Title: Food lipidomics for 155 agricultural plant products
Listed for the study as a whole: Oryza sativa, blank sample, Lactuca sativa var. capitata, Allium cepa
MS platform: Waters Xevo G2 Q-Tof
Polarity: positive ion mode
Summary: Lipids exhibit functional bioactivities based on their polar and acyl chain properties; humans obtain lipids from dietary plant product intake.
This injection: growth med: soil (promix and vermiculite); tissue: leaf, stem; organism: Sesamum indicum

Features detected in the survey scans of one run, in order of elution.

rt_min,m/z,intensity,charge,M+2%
4.29,1494.0880,1.5e3,-,-
4.29,690.5098,1.2e3,-,-
4.29,1509.1109,1.2e3,-,-
4.29,758.3193,9.2e2,-,-
4.29,1458.0437,8.8e2,-,-
4.29,786.4398,6.6e2,-,-
4.29,807.5747,6.1e2,-,-
4.29,1431.0512,6.1e2,-,-
4.33,1499.1079,1.4e3,-,-
4.33,925.5207,1.1e3,-,-
4.33,1520.0784,8.1e2,-,-
4.33,738.5893,4.7e2,-,-
4.33,852.6369,3.0e2,-,-
4.37,794.5963,7.1e2,-,-
4.37,1503.1481,5.4e2,-,-
4.40,337.2746,1.0e3,-,-
4.40,806.5853,6.0e2,-,-
4.40,777.5645,5.0e2,-,-
4.44,1521.1346,1.2e3,-,-
4.44,1479.1003,7.7e2,-,-
4.47,750.6052,3.0e2,-,-
4.51,921.5108,1.2e3,1,-
4.51,801.6140,7.0e2,-,-
4.51,188.9599,6.6e2,-,-
4.51,836.6165,6.1e2,-,-
4.51,760.7243,4.3e2,-,-
4.51,760.3676,4.2e2,2,-
4.54,688.4849,6.9e2,-,-
4.54,792.5846,5.2e2,-,-
4.54,829.5881,3.4e2,-,-
4.58,335.2550,8.9e2,-,-
4.58,1528.1474,6.7e2,-,-
4.58,603.5138,3.8e2,-,-
4.58,828.6009,3.5e2,-,-
4.62,1531.1507,1.2e3,-,-
4.62,716.5132,1.1e3,-,-
4.62,808.5714,6.4e2,-,-
4.65,815.6317,1.3e3,-,-
4.65,802.6179,7.4e2,-,-
4.65,790.5874,4.3e2,-,-
4.65,279.1636,3.7e2,-,-
4.68,567.4183,1.0e3,-,-
4.68,627.5623,5.7e2,-,-
4.68,427.3779,3.0e2,-,-
4.71,690.5105,8.9e2,-,-
4.74,470.4573,1.5e3,-,-
4.74,830.6051,1.1e3,-,-
4.74,149.9308,6.1e2,-,-
4.74,190.9529,4.7e2,-,-
4.77,623.5450,1.3e3,-,-
4.77,885.5684,7.0e2,-,-
4.77,718.5448,4.5e2,-,-
4.85,597.4685,7.7e2,-,-
4.85,844.6723,5.2e2,-,-
4.85,822.6471,3.8e2,-,-
4.88,553.4408,8.1e2,-,-
4.88,901.5501,8.1e2,-,-
4.88,870.6807,7.2e2,-,-
4.88,842.6838,6.1e2,-,-
4.88,840.6121,5.5e2,-,-
4.88,619.5349,5.3e2,-,-
4.88,812.4352,4.1e2,-,-
4.88,919.5339,4.1e2,-,-
4.88,843.6706,3.4e2,-,-
4.88,822.5889,3.0e2,-,-
4.88,662.5912,3.0e2,-,-
4.92,810.6256,6.1e2,-,-
4.92,111.0919,5.8e2,-,-
4.92,765.6118,5.1e2,-,-
4.92,748.6154,4.5e2,-,-
4.95,628.5737,1.1e3,-,-
4.95,661.5521,1.0e3,-,-
4.95,779.5509,6.0e2,-,-
4.95,585.4367,5.6e2,-,-
4.95,846.6714,5.6e2,1,-
4.95,170.1319,4.6e2,-,-
4.95,139.1227,2.9e2,-,-
4.98,820.6317,1.4e3,-,-
4.98,783.5934,9.2e2,-,-
5.00,1016.7177,7.1e2,-,-
5.00,169.1312,5.6e2,-,-
5.00,824.6360,4.4e2,-,-
5.04,781.5716,1.5e3,-,-
5.04,775.5882,1.1e3,-,-
5.04,778.5413,8.2e2,-,-
5.04,190.9600,4.9e2,-,-
5.04,567.4152,4.4e2,-,-
5.07,611.4707,1.5e3,-,-
5.07,775.6157,6.7e2,-,-
5.07,149.0237,6.2e2,-,-
5.07,581.4692,4.8e2,-,-
5.07,947.5819,3.4e2,-,-
5.11,781.5416,9.4e2,-,-
5.11,836.6209,4.6e2,-,-
5.11,717.5254,3.2e2,-,-
5.14,889.5953,6.5e2,-,-
5.18,601.5172,1.5e3,-,-
5.18,554.4450,1.4e3,-,-
5.18,926.5275,4.7e2,-,-
5.18,598.4841,3.5e2,-,-
5.21,939.5768,8.3e2,-,-
5.28,910.5192,9.7e2,-,-
5.28,1001.7420,3.9e2,-,-
5.32,583.4547,4.4e2,-,-
5.35,782.5627,1.4e3,-,-
5.35,1552.1432,1.2e3,-,-
5.35,783.5768,1.1e3,-,-
5.35,785.5822,9.8e2,-,-
5.38,1011.6259,9.7e2,1,-
5.38,688.5035,5.8e2,-,-
5.38,716.5323,5.5e2,-,-
5.38,626.5603,4.4e2,-,-
5.42,785.6090,6.8e2,-,-
5.42,170.1278,5.2e2,-,-
5.45,790.6367,1.6e3,1,-
5.45,875.5205,1.3e3,-,-
5.45,780.5428,1.3e3,-,-
5.45,825.6821,1.2e3,-,-
5.45,391.2826,1.0e3,-,-
5.45,567.4083,6.8e2,-,-
5.45,149.0255,5.9e2,-,-
5.45,992.6257,5.7e2,-,-
5.45,597.4224,5.5e2,-,-
5.45,640.5442,4.6e2,-,-
5.45,931.5883,4.0e2,-,-
5.45,879.6663,3.3e2,-,-
5.49,1002.7479,1.5e3,1,-
5.49,757.5541,9.8e2,-,-
5.49,680.6126,9.0e2,-,-
5.49,650.5695,8.1e2,-,-
5.49,147.9309,7.3e2,-,-
5.49,715.5041,3.8e2,-,-
5.49,191.1076,3.7e2,-,-
5.53,906.5623,1.1e3,-,-
5.53,341.3018,1.1e3,-,-
5.53,621.5460,7.9e2,-,-
5.53,1019.7575,6.6e2,-,-
5.56,873.5568,9.1e2,-,-
5.56,149.9320,6.5e2,-,-
5.56,190.9575,5.4e2,-,-
5.56,1025.7350,4.7e2,-,-
5.60,951.5904,1.3e3,-,-
5.60,907.5116,7.7e2,-,-
5.60,714.5130,6.9e2,-,-
5.60,915.5199,5.5e2,-,-
5.60,752.6323,3.1e2,-,-
5.61,850.5925,4.0e2,-,-
5.61,909.5415,3.8e2,-,-
5.61,1026.7648,3.2e2,-,-
5.63,111.0938,4.9e2,-,-
5.63,425.7965,3.6e2,-,-
5.63,811.6701,3.4e2,-,-
5.63,819.6462,3.2e2,-,-
5.65,1577.1598,1.2e3,-,-
5.65,596.4734,3.4e2,-,-
5.65,171.1486,2.9e2,-,-
5.67,740.6793,1.5e3,-,-
5.67,812.5841,9.3e2,-,-
5.67,859.6355,5.4e2,-,-
5.67,896.7111,5.2e2,-,-
5.67,446.3704,4.9e2,-,-
5.67,423.2775,4.1e2,-,-
5.67,928.7318,3.4e2,-,-
5.69,780.5536,1.4e3,-,-
5.69,397.3763,1.2e3,-,-
5.69,995.7822,9.1e2,-,-
5.69,787.5948,6.5e2,-,-
5.69,147.9342,6.5e2,-,-
5.69,991.6226,5.6e2,-,-
5.72,170.1281,7.4e2,-,-
5.75,782.5697,1.5e3,-,-
5.75,757.5538,1.1e3,-,-
5.75,1004.7594,7.8e2,-,-
5.75,690.5059,6.4e2,-,-
5.75,169.1320,4.2e2,-,-
5.75,977.7579,3.3e2,-,-
5.78,786.6010,1.3e3,-,-
5.78,781.5687,7.9e2,-,-
5.78,931.7847,6.1e2,-,-
5.78,789.6168,5.7e2,-,-
5.81,526.5180,1.4e3,-,-
5.81,896.6712,6.6e2,-,-
5.85,568.4442,1.4e3,-,-
5.85,509.4895,9.2e2,-,-
5.85,761.5927,7.7e2,-,-
5.85,885.5705,6.9e2,-,-
5.85,575.5062,4.5e2,-,-
5.85,806.5169,3.5e2,-,-
5.88,395.3630,1.5e3,-,-
5.88,535.4279,1.2e3,-,-
5.88,804.6677,4.6e2,-,-
5.88,712.4874,4.5e2,-,-
5.88,579.4610,3.5e2,-,-
5.88,708.6424,3.4e2,-,-
5.91,128.1073,4.3e2,-,-
5.91,716.5281,4.1e2,-,-
5.91,611.4675,3.8e2,-,-
5.94,837.6994,1.1e3,1,-
5.94,1008.7317,9.2e2,-,-
5.94,813.6152,5.3e2,-,-
